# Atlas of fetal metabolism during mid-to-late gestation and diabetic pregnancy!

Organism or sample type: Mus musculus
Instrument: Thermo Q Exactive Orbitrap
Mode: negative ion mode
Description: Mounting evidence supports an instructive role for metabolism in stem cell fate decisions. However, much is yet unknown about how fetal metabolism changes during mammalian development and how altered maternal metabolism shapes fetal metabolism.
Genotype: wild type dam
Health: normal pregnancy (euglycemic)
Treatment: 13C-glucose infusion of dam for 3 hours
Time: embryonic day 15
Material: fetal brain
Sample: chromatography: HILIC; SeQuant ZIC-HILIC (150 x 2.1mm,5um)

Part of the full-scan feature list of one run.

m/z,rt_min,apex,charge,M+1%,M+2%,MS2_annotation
314.268,1.73,6.8e5,1,19,-,
312.252,1.73,6.4e5,1,22,-,
417.153,1.73,5.4e5,1,25,-,
480.306,1.73,4.0e5,1,26,-,
582.337,1.73,3.5e5,1,29,-,
155.106,1.73,3.0e5,-,-,-,
500.275,1.73,2.6e5,-,-,-,
143.106,1.78,5.1e6,1,8,-,
584.353,1.78,6.0e5,1,39,-,
452.275,1.78,3.9e5,1,23,-,
328.247,1.78,3.5e5,-,-,-,
233.075,1.78,3.5e5,-,-,-,
165.039,1.78,3.4e5,-,-,-,
556.322,1.83,2.2e6,1,29,7,
202.052,1.83,7.7e5,-,-,-,
163.074,1.83,3.9e5,-,-,-,
232.067,1.83,3.4e5,-,-,-,
170.117,1.83,3.2e5,-,-,-,
129.090,1.87,2.0e6,1,7,-,
239.175,1.87,5.0e5,-,-,-,
115.075,1.97,1.5e7,-,-,-,
129.054,1.97,9.3e6,-,-,-,
199.143,1.97,4.7e6,-,-,-,
190.143,1.97,3.3e6,1,8,-,
202.107,1.97,2.9e6,-,-,-,
112.984,1.97,2.3e6,-,-,-,
254.115,1.97,6.1e5,-,-,-,
159.101,1.97,4.5e5,-,-,-,
172.096,1.97,4.4e5,-,-,-,
157.085,1.97,2.8e5,-,-,-,
183.101,1.97,2.3e5,-,-,-,
135.043,2.02,1.9e6,-,-,-,
220.063,2.02,4.1e5,-,-,-,
199.005,2.02,3.0e5,-,-,-,
103.038,2.08,5.1e5,1,5,-,
188.091,2.08,4.4e5,-,-,-,
169.096,2.13,1.1e6,1,8,-,
190.052,2.13,5.9e5,1,9,6,
186.112,2.13,2.9e5,-,-,-,
148.999,2.18,1.1e6,1,4,-,
115.038,2.18,4.0e5,-,-,-,
121.027,2.33,2.0e7,1,8,-,
134.045,2.33,5.5e5,1,6,-,
117.054,2.39,7.2e5,1,6,-,
176.037,2.39,3.9e5,1,8,6,
125.034,2.50,7.6e5,-,-,-,
166.052,2.65,3.4e6,-,-,-,
151.049,2.71,2.4e5,1,8,-,
162.021,2.97,4.3e5,1,8,12,
103.038,3.08,1.6e6,1,4,-,
204.065,3.08,4.0e5,1,12,-,
218.102,3.23,1.2e7,1,9,1,
437.211,3.23,1.3e6,1,20,4,
281.097,3.29,2.3e5,1,9,-,
111.018,3.34,2.6e6,1,5,-,
240.083,3.34,3.2e5,1,10,-,
130.049,3.55,6.9e5,1,7,3,
189.002,3.60,7.4e5,1,6,-,
117.017,3.60,5.4e5,1,5,-,
89.023,3.66,7.2e5,-,-,-,
385.126,3.66,4.9e5,1,15,7,
356.027,3.66,4.8e5,1,12,6,
166.016,3.71,6.9e6,1,5,5,
190.070,3.71,1.3e6,1,13,4,
134.045,3.71,3.4e5,1,6,-,
181.049,3.87,1.7e6,1,9,-,
196.026,3.87,3.6e5,-,-,-,
112.050,3.87,3.3e5,-,-,-,
160.059,3.92,1.2e6,1,7,-,
164.070,3.97,8.5e6,1,9,1,
89.014,3.97,7.4e5,-,-,-,
89.045,3.97,4.1e5,-,-,-,
92.042,3.97,2.9e5,-,-,-,
410.085,4.03,9.7e5,1,19,6,
89.019,4.03,7.6e5,-,-,-,
408.138,4.03,5.5e5,1,22,-,
89.017,4.03,4.2e5,-,-,-,
89.018,4.03,3.4e5,-,-,-,
221.010,4.03,2.3e5,1,21,-,
89.023,4.08,1.4e8,1,0,6,
90.026,4.08,1.4e7,1,0,3,
187.040,4.08,3.6e6,1,19,10,
190.050,4.08,1.5e6,1,9,6,
186.043,4.08,8.8e5,1,24,77,
92.042,4.08,4.3e5,-,-,-,
189.053,4.08,3.8e5,1,10,35,
404.128,4.08,2.8e5,1,14,-,
89.013,4.13,1.5e6,1,9,-,
89.020,4.13,9.2e5,1,7,-,
243.060,4.13,7.8e5,1,12,-,
89.030,4.13,5.6e5,-,-,-,
89.000,4.13,3.2e5,-,-,-,
89.045,4.13,2.6e5,-,-,-,
92.033,4.19,3.3e7,1,0,1,
111.018,4.19,3.4e6,1,5,-,
89.032,4.19,1.6e6,-,-,-,
89.014,4.19,1.1e6,1,6,-,
245.076,4.19,3.9e5,1,12,-,
89.011,4.19,3.8e5,1,12,-,
89.021,4.24,2.0e6,1,3,-,
89.015,4.24,6.0e5,1,11,-,
135.064,4.24,2.8e5,-,-,-,
92.024,4.24,2.6e5,-,-,-,
89.023,4.29,9.4e7,-,-,-,
166.052,4.29,3.3e6,-,-,-,
91.038,4.29,4.5e5,-,-,-,
89.023,4.40,6.4e7,-,-,-,
396.069,4.40,1.5e6,1,14,4,
135.029,4.40,1.2e6,1,5,-,
152.000,4.45,1.2e7,1,3,4,
119.033,4.45,4.0e5,1,5,-,
130.085,4.51,1.7e7,1,6,-,
193.070,4.51,1.3e6,1,7,-,
217.081,4.51,1.1e6,1,20,12,
306.056,4.56,9.3e5,1,13,3,
128.033,4.61,2.7e6,1,9,6,
103.013,4.61,4.0e5,1,5,-,
160.096,4.61,2.7e5,1,8,-,
155.008,4.71,2.5e5,-,-,-,
166.052,4.77,3.1e6,-,-,-,
187.070,4.82,8.1e5,1,11,6,
144.028,4.82,7.0e5,1,6,12,
126.018,4.82,3.4e5,1,6,-,
150.037,4.82,3.1e5,-,-,-,
195.042,4.82,2.5e5,1,11,-,
146.044,4.87,9.3e6,1,6,82,
178.070,4.87,5.6e5,1,6,-,
116.033,4.87,3.0e5,1,5,-,
267.072,4.93,3.5e5,1,12,-,
187.040,4.93,3.3e5,-,-,-,
189.038,5.03,1.6e6,1,7,-,
203.066,5.03,3.4e5,1,13,6,
203.081,5.08,5.5e6,1,12,-,
124.989,5.08,3.8e6,1,2,4,
225.063,5.08,3.0e5,1,13,-,
199.036,5.18,7.0e6,1,5,1,
89.023,5.18,2.5e6,-,-,-,
136.038,5.18,3.6e5,1,8,-,
391.062,5.24,5.9e5,1,11,3,
166.052,5.34,3.1e6,-,-,-,
191.018,5.40,1.6e7,1,7,1,
129.017,5.40,7.4e6,1,5,1,
383.044,5.40,7.1e5,1,13,4,
85.028,5.40,3.3e5,1,5,-,
163.059,5.44,1.8e6,1,6,1,
242.076,5.44,1.4e6,1,10,1,
173.055,5.44,4.6e5,1,11,5,
116.070,5.55,9.0e6,1,5,-,
151.024,5.55,1.1e6,1,5,6,
152.994,5.55,2.8e5,-,-,-,
243.060,5.60,2.1e6,1,10,1,Pseudouridine; C9H12N2O6 [M-H]-
128.070,5.66,7.3e5,1,7,-,
168.076,5.66,3.0e5,1,8,-,
179.054,5.76,6.0e5,1,7,-,
149.043,5.82,2.4e5,-,-,-,
114.054,5.86,1.2e7,1,8,3,
94.979,5.86,1.5e6,-,-,-,
294.991,5.86,5.0e5,-,-,-,
189.002,5.86,4.9e5,1,8,-,
88.039,5.86,2.3e5,-,-,-,
254.014,5.91,4.4e5,1,7,-,
131.044,5.91,2.5e5,-,-,-,
180.065,5.97,7.1e6,1,10,-,
383.120,5.97,8.3e5,1,18,-,
391.152,5.97,6.1e5,1,19,4,
270.064,5.97,6.1e5,1,10,5,
202.047,5.97,5.1e5,1,10,-,
300.037,5.97,3.0e5,1,8,-,
372.091,5.97,2.7e5,1,21,-,
348.085,6.02,3.2e5,1,16,18,
135.028,6.07,1.2e7,1,8,1,
151.059,6.07,4.5e5,1,8,-,
139.041,6.07,3.3e5,-,-,-,
138.038,6.07,2.9e5,-,-,-,
295.082,6.07,2.8e5,1,18,-,
327.055,6.12,8.5e5,1,15,3,
164.037,6.12,3.4e5,-,-,-,
341.169,6.12,3.4e5,1,19,-,
287.050,6.23,3.1e6,1,12,2,
111.018,6.23,4.3e5,1,6,-,
222.096,6.28,2.3e6,1,8,1,
173.091,6.28,2.1e6,1,7,-,
101.023,6.28,1.6e6,1,5,-,
163.023,6.28,7.1e5,1,6,-,
383.111,6.28,3.0e5,1,18,-,
220.117,6.28,2.7e5,1,9,-,
133.012,6.28,2.5e5,-,-,-,
181.027,6.33,3.0e5,-,-,-,
245.041,6.38,2.6e6,-,-,-,
167.019,6.38,2.2e6,1,5,-,
210.999,6.38,4.6e5,1,8,-,
102.054,6.44,3.2e5,1,5,-,
196.073,6.49,3.8e5,-,-,-,
270.944,6.54,9.4e5,1,7,98,
215.031,6.54,8.1e5,1,19,34,
160.840,6.54,6.6e5,-,-,-,
96.968,6.59,4.6e6,1,1,36,
197.806,6.59,1.6e6,-,-,-,
195.809,6.59,1.2e6,-,-,-,
199.803,6.59,7.7e5,-,-,-,
162.837,6.59,7.1e5,-,-,-,
320.090,6.59,5.5e5,-,-,-,
246.055,6.65,4.9e5,1,8,-,
347.101,6.65,3.6e5,1,13,-,
145.012,6.70,9.3e5,1,5,-,
226.995,6.75,1.3e7,1,6,34,
217.047,6.75,4.3e6,1,13,33,
181.070,6.75,1.3e6,1,12,5,
208.984,6.75,1.1e6,1,7,33,
226.011,6.75,9.7e5,1,9,38,
208.933,6.75,8.2e5,-,-,-,
189.002,6.75,8.0e5,1,5,4,
176.008,6.75,6.0e5,-,-,-,
242.032,6.75,6.0e5,-,-,-,
223.067,6.75,5.2e5,-,-,-,
210.930,6.75,3.1e5,-,-,-,
161.007,6.75,2.9e5,-,-,-,
290.086,6.75,2.6e5,-,-,-,
348.085,6.75,2.3e5,-,-,-,
157.035,6.81,2.1e6,1,4,-,
166.052,6.81,1.9e6,-,-,-,
308.097,6.81,1.3e6,1,12,-,
189.086,6.81,5.9e5,1,9,-,
259.089,6.81,5.4e5,-,-,-,
206.029,6.81,5.4e5,1,6,-,
99.007,6.81,4.8e5,-,-,-,
247.039,6.81,4.4e5,1,29,21,
308.114,6.81,4.2e5,1,20,-,
246.045,6.81,4.2e5,-,-,-,
118.035,6.81,3.5e5,-,-,-,
248.052,6.81,3.4e5,-,-,-,
193.011,6.81,2.8e5,-,-,-,
247.048,6.81,2.4e5,-,-,-,
170.995,6.81,2.3e5,-,-,-,
195.049,6.86,3.6e7,1,7,1,
118.049,6.86,3.2e7,1,4,1,
275.052,6.86,2.1e6,1,14,30,
173.007,6.86,1.3e6,1,5,-,
165.038,6.86,1.2e6,-,-,-,
300.128,6.86,1.0e6,1,18,6,
385.113,6.86,5.1e5,1,21,9,
111.007,6.86,4.6e5,1,5,-,
322.093,6.86,4.5e5,1,12,-,
328.123,6.86,4.3e5,1,32,19,
142.997,6.86,4.0e5,-,-,-,
74.023,6.86,3.1e5,-,-,-,
72.007,6.86,3.1e5,-,-,-,
391.107,6.86,3.1e5,1,16,-,
299.023,6.86,3.1e5,-,-,-,
310.076,6.91,2.3e6,1,10,3,
387.075,6.91,1.5e6,1,14,3,
271.002,6.91,9.4e5,-,-,-,
292.065,6.91,7.5e5,1,13,-,
358.133,6.91,6.4e5,1,16,-,
435.132,6.91,5.4e5,1,20,-,
239.075,6.91,4.0e5,1,14,-,
282.049,6.91,3.8e5,-,-,-,
383.044,6.91,3.6e5,-,-,-,
118.062,6.91,2.9e5,-,-,-,
195.077,6.91,2.8e5,-,-,-,
309.092,6.91,2.6e5,-,-,-,
399.092,6.91,2.4e5,-,-,-,
254.014,6.96,4.0e5,1,7,-,
306.084,6.96,3.2e5,-,-,-,
334.079,6.96,3.0e5,1,30,23,
364.089,7.01,1.8e6,1,15,6,
79.955,7.01,7.0e5,-,-,-,
320.063,7.01,2.6e5,-,-,-,
124.021,7.06,2.9e6,-,-,-,
123.986,7.06,5.4e5,-,-,-,
124.042,7.06,4.2e5,-,-,-,
874.090,7.06,3.2e5,1,40,29,
125.005,7.11,2.0e6,-,-,-,
124.000,7.11,1.7e6,-,-,-,
124.009,7.11,1.1e6,-,-,-,
125.002,7.11,8.8e5,-,-,-,
749.076,7.11,4.8e5,1,21,27,
163.998,7.11,3.4e5,-,-,-,
248.977,7.11,2.8e5,-,-,-,
124.005,7.16,3.0e8,1,0,4,
249.020,7.16,4.2e7,1,3,9,
318.094,7.16,7.4e6,1,10,2,
125.009,7.16,6.4e6,-,-,-,
381.108,7.16,4.4e6,1,10,3,
171.004,7.16,4.1e6,1,3,-,
499.048,7.16,3.5e6,1,13,17,
79.955,7.16,1.9e6,-,-,-,
624.062,7.16,1.1e6,1,14,24,
506.121,7.16,8.5e5,1,13,-,
256.094,7.16,6.8e5,-,-,-,
374.034,7.16,5.9e5,-,-,-,
197.020,7.16,4.9e5,-,-,-,
631.136,7.16,3.6e5,-,-,-,
335.093,7.16,3.3e5,-,-,-,
250.018,7.16,3.0e5,-,-,-,
130.049,7.21,3.3e6,1,5,-,
316.032,7.21,3.1e6,1,9,5,
123.990,7.21,3.0e6,1,2,4,
124.001,7.21,1.8e6,-,-,-,
298.022,7.21,9.9e5,-,-,-,
630.116,7.21,7.2e5,-,-,-,
124.011,7.21,6.8e5,-,-,-,
123.997,7.21,6.1e5,-,-,-,
124.016,7.21,5.3e5,-,-,-,
124.017,7.21,4.4e5,-,-,-,
755.130,7.21,2.4e5,-,-,-,
147.066,7.25,1.9e6,-,-,-,
505.103,7.25,1.6e6,1,11,13,
91.049,7.25,1.0e6,-,-,-,
124.014,7.25,9.9e5,-,-,-,
387.162,7.25,8.6e5,1,14,-,
123.995,7.25,8.0e5,-,-,-,
124.024,7.25,7.8e5,-,-,-,
123.999,7.25,6.5e5,-,-,-,
123.988,7.25,6.1e5,1,11,21,
315.048,7.25,2.5e5,-,-,-,
380.089,7.25,2.4e5,-,-,-,
88.039,7.30,2.4e7,1,4,1,
300.037,7.30,1.1e7,1,8,4,
471.067,7.30,1.0e6,1,17,-,
511.157,7.30,8.7e5,1,18,-,
358.044,7.30,8.4e5,-,-,-,
386.144,7.30,7.8e5,1,12,-,
636.171,7.30,4.6e5,-,-,-,
124.043,7.30,4.3e5,-,-,-,
270.075,7.30,3.4e5,-,-,-,
175.038,7.30,2.5e5,-,-,-,
130.060,7.35,2.4e7,1,4,-,
174.015,7.35,4.9e6,1,21,-,
359.040,7.35,3.3e6,1,15,4,
115.002,7.35,1.4e6,1,5,-,
175.047,7.35,1.2e6,1,6,-,
123.992,7.35,1.1e6,-,-,-,
175.031,7.35,8.6e5,-,-,-,
190.034,7.35,7.7e5,-,-,-,
261.130,7.35,7.2e5,1,11,-,
255.075,7.35,7.0e5,1,10,-,
148.070,7.35,5.3e5,-,-,-,
365.034,7.35,4.0e5,1,17,-,
787.111,7.35,3.7e5,1,36,14,
87.007,7.35,3.6e5,-,-,-,
175.012,7.35,3.5e5,-,-,-,
175.007,7.35,3.2e5,-,-,-,
174.962,7.35,2.9e5,-,-,-,
145.078,7.35,2.8e5,-,-,-,
131.057,7.35,2.8e5,-,-,-,
112.986,7.35,2.8e5,-,-,-,
102.018,7.35,2.6e5,-,-,-,
175.023,7.40,1.4e8,1,6,1,
88.039,7.40,2.5e7,1,4,-,
351.054,7.40,1.1e7,1,14,3,
346.053,7.40,7.8e6,1,11,2,
367.049,7.40,2.9e6,-,-,-,
540.050,7.40,3.6e5,1,30,-,
793.166,7.40,3.2e5,1,31,-,
349.039,7.40,2.9e5,-,-,-,
125.016,7.40,2.3e5,-,-,-,
145.054,7.40,2.3e5,-,-,-,
130.077,7.40,2.3e5,-,-,-,
145.060,7.46,3.3e7,1,11,8,
662.097,7.46,2.8e6,1,29,11,
174.996,7.46,1.1e6,1,6,-,
127.049,7.46,9.2e5,1,9,9,
108.011,7.46,6.1e5,-,-,-,
113.034,7.46,3.7e5,-,-,-,
146.057,7.46,2.4e5,-,-,-,
131.044,7.50,4.4e6,1,5,-,
371.080,7.50,2.0e6,1,14,4,
112.050,7.50,1.1e6,1,6,-,
175.049,7.50,8.6e5,1,9,-,
174.999,7.50,7.0e5,1,9,-,
165.017,7.56,5.3e5,1,7,-,
368.052,7.56,3.9e5,1,27,-,
471.101,7.56,2.6e5,-,-,-,
385.060,7.61,1.4e6,1,13,3,
379.066,7.61,5.3e5,1,15,-,
218.065,7.61,3.9e5,-,-,-,
350.047,7.61,3.6e5,-,-,-,
382.548,7.61,2.3e5,-,-,-,
431.088,7.66,1.7e6,1,14,8,
128.033,7.66,1.4e6,-,-,-,
482.105,7.66,2.3e5,1,25,-,
306.075,7.71,2.8e7,1,10,4,
152.533,7.71,1.3e6,2,13,-,
286.058,7.71,5.2e5,1,25,16,
322.076,7.71,4.5e5,1,32,24,
175.032,7.71,3.9e5,-,-,-,
390.078,7.71,3.5e5,-,-,-,
364.086,7.71,3.4e5,1,18,11,
337.076,7.71,3.2e5,1,14,51,
150.057,7.71,2.9e5,-,-,-,
292.078,7.71,2.5e5,-,-,-,
338.071,7.76,6.0e5,1,28,25,
104.061,7.76,3.2e5,-,-,-,
521.128,7.76,2.5e5,1,29,-,
96.968,7.81,1.5e7,-,-,-,
161.044,7.81,3.3e6,1,11,29,
188.054,7.81,3.1e6,1,11,8,
489.139,7.81,5.8e5,1,17,-,
146.038,7.81,4.9e5,-,-,-,
